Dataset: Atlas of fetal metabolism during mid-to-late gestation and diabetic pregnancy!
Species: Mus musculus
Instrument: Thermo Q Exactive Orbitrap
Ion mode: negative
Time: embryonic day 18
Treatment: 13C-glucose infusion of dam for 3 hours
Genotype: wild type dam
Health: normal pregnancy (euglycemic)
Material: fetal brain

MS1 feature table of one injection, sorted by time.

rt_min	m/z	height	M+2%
11.72	641.9253	1.6e4	-
11.72	663.9077	1.4e4	-
11.72	581.9077	1.4e4	-
11.72	587.9118	1.3e4	-
11.72	199.1046	1.1e4	-
11.77	144.9140	2.4e4	-
11.77	273.8897	2.2e4	-
11.77	559.9263	1.6e4	-
11.77	116.9221	1.6e4	-
11.83	116.9126	2.0e4	-
11.83	187.9037	1.9e4	-
11.83	195.9119	1.5e4	-
11.83	236.9200	1.2e4	-
11.83	154.9581	1.0e4	-
11.83	214.9380	8.9e3	-
11.89	136.9478	4.4e4	-
11.89	350.8587	2.2e4	-
11.89	196.9272	2.2e4	-
11.89	194.9506	1.6e4	-
11.89	116.9608	1.0e4	-
11.95	158.9423	7.9e4	-
11.95	192.9179	3.0e4	-
11.95	196.8933	2.6e4	-
11.95	216.8522	2.3e4	-
11.95	485.1959	1.6e4	-
11.95	116.9324	9.5e3	-
12.00	114.9323	1.2e5	-
12.00	323.1442	1.0e5	-
12.00	250.0352	7.0e4	-
12.00	118.9251	6.6e4	-
12.00	224.9142	4.9e4	-
12.00	273.8817	3.8e4	-
12.00	116.9409	2.2e4	-
12.00	345.1259	1.9e4	-
12.00	264.9069	1.9e4	-
12.00	176.8937	1.5e4	-
12.00	215.0458	1.4e4	-
12.00	312.9007	1.2e4	-
12.00	200.9404	1.1e4	-
12.00	206.9358	1.1e4	-
12.00	197.9014	9.9e3	-
12.00	238.9472	9.8e3	-
12.00	188.9528	9.5e3	-
12.00	198.9225	9.3e3	-
12.00	83.9925	9.2e3	-
12.00	194.9339	9.1e3	-
12.06	122.9658	1.4e5	-
12.06	140.9638	9.3e4	13
12.06	156.9413	8.6e4	-
12.06	206.0451	7.8e4	-
12.06	118.9498	7.7e4	-
12.06	140.9764	6.3e4	-
12.06	180.9564	5.6e4	-
12.06	176.9404	4.3e4	-
12.06	250.9463	4.2e4	-
12.06	290.8925	2.9e4	-
12.06	254.9178	2.7e4	-
12.06	182.9786	2.4e4	-
12.06	312.0097	2.1e4	-
12.06	156.9193	1.9e4	-
12.06	132.9826	1.8e4	-
12.06	162.9588	1.8e4	-
12.06	274.8792	1.8e4	-
12.06	134.9713	1.7e4	-
12.06	258.8904	1.6e4	-
12.06	244.9043	1.6e4	-
12.06	158.9743	1.6e4	-
12.06	194.9385	1.6e4	-
12.06	307.9936	1.5e4	-
12.06	242.9125	1.5e4	-
12.06	294.9025	1.4e4	-
12.06	167.9425	1.4e4	-
12.06	276.9304	1.3e4	-
12.06	194.9134	1.3e4	-
12.06	314.8846	1.3e4	-
12.06	290.0153	1.2e4	-
12.06	194.9119	1.0e4	-
12.06	262.9061	1.0e4	-
12.06	244.8734	1.0e4	-
12.06	236.8859	9.9e3	-
12.06	226.9524	9.2e3	-
12.06	216.9331	8.9e3	-
12.12	272.8819	1.9e5	-
12.12	188.9377	9.0e4	-
12.12	184.9662	8.0e4	-
12.12	228.9304	5.0e4	-
12.12	222.9136	4.4e4	-
12.12	204.9116	3.9e4	-
12.12	206.9482	3.5e4	-
12.12	246.9285	3.4e4	-
12.12	99.9240	3.3e4	-
12.12	286.0117	3.1e4	-
12.12	290.0278	2.9e4	-
12.12	328.9232	2.5e4	-
12.12	138.9087	2.4e4	-
12.12	268.0698	2.4e4	-
12.12	182.9809	2.2e4	-
12.12	123.9447	2.0e4	-
12.12	184.9358	1.9e4	-
12.12	316.8885	1.8e4	-
12.12	134.8929	1.7e4	-
12.12	298.9118	1.7e4	-
12.12	148.9601	1.5e4	-
12.12	141.9194	1.4e4	-
12.12	171.9585	1.3e4	-
12.12	280.9034	1.2e4	-
12.12	189.9569	1.1e4	-
12.12	172.9749	1.0e4	-
12.12	328.8771	9.4e3	-
12.18	196.9017	6.9e4	-
12.18	166.9556	4.2e4	-
12.18	182.9299	3.2e4	-
12.18	272.0174	1.9e4	-
12.18	116.9226	1.8e4	-
12.18	220.9347	1.7e4	-
12.18	116.9234	1.7e4	-
12.18	194.8950	1.3e4	-
12.24	192.9098	9.2e4	-
12.24	173.9558	3.8e4	-
12.24	232.9231	3.3e4	-
12.24	235.9521	1.8e4	-
12.24	116.9133	1.8e4	-
12.30	313.1841	1.2e5	-
12.30	154.9455	5.6e4	-
12.30	291.0537	5.0e4	-
12.30	287.0375	4.3e4	-
12.30	243.0798	4.1e4	-
12.30	285.0366	4.0e4	-
12.30	182.8959	3.9e4	-
12.30	309.0514	3.5e4	-
12.30	174.9530	2.6e4	-
12.30	212.0874	2.5e4	-
12.30	265.0437	2.3e4	-
12.30	170.0805	1.9e4	-
12.30	258.9196	1.4e4	-
12.30	328.0146	1.3e4	-
12.30	194.8748	1.2e4	-
12.30	135.0191	1.1e4	-
12.30	235.1801	1.1e4	-
12.35	185.0890	2.0e5	-
12.35	265.0558	1.8e5	-
12.35	170.9952	1.7e5	-
12.35	115.9189	1.3e5	-
12.35	203.0870	1.2e5	-
12.35	245.0220	8.8e4	-
12.35	229.0789	8.3e4	-
12.35	219.0647	6.8e4	-
12.35	331.1820	5.8e4	-
12.35	251.0611	4.8e4	-
12.35	269.0718	4.8e4	-
12.35	223.0865	3.8e4	-
12.35	406.9003	2.9e4	-
12.35	146.0936	2.7e4	-
12.35	233.1015	2.1e4	-
12.35	205.0848	2.0e4	-
12.35	209.0076	1.6e4	-
12.35	226.1071	1.5e4	-
12.35	116.9188	1.4e4	-
12.35	297.1514	1.2e4	-
12.41	440.0188	1.5e5	-
12.41	111.0068	1.2e5	-
12.41	462.0011	7.7e4	-
12.41	304.0658	7.1e4	-
12.41	510.1150	5.0e4	-
12.41	510.1296	4.4e4	-
12.41	526.0930	3.9e4	-
12.41	483.9832	3.3e4	-
12.41	461.9872	3.2e4	-
12.41	575.1111	2.6e4	-
12.41	477.9638	2.5e4	-
12.41	532.1124	2.3e4	-
12.41	188.0912	1.8e4	-
12.41	361.1485	1.7e4	-
12.41	201.0752	1.4e4	-
12.41	187.0595	1.1e4	-
12.41	107.0485	9.1e3	-
12.45	488.1344	7.5e4	-
12.45	182.9546	6.6e4	-
12.45	490.1223	5.3e4	-
12.45	553.1301	5.1e4	-
12.45	504.1122	4.6e4	-
12.45	441.9675	2.4e4	-
12.45	184.9319	2.2e4	-
12.45	122.0311	2.0e4	-
12.45	155.1060	1.7e4	-
12.45	297.2419	1.3e4	-
12.45	125.0226	1.0e4	-
12.45	262.1434	9.5e3	-
12.51	172.0597	1.8e5	-
12.51	80.0153	1.5e5	-
12.51	194.0281	1.4e5	-
12.51	196.0597	1.1e5	-
12.51	679.0785	1.1e5	-
12.51	325.0775	9.3e4	-
12.51	150.5204	8.8e4	-
12.51	302.0680	8.8e4	-
12.51	302.0644	7.4e4	-
12.51	301.9921	6.1e4	-
12.51	129.0272	5.8e4	-
12.51	761.0860	5.6e4	-
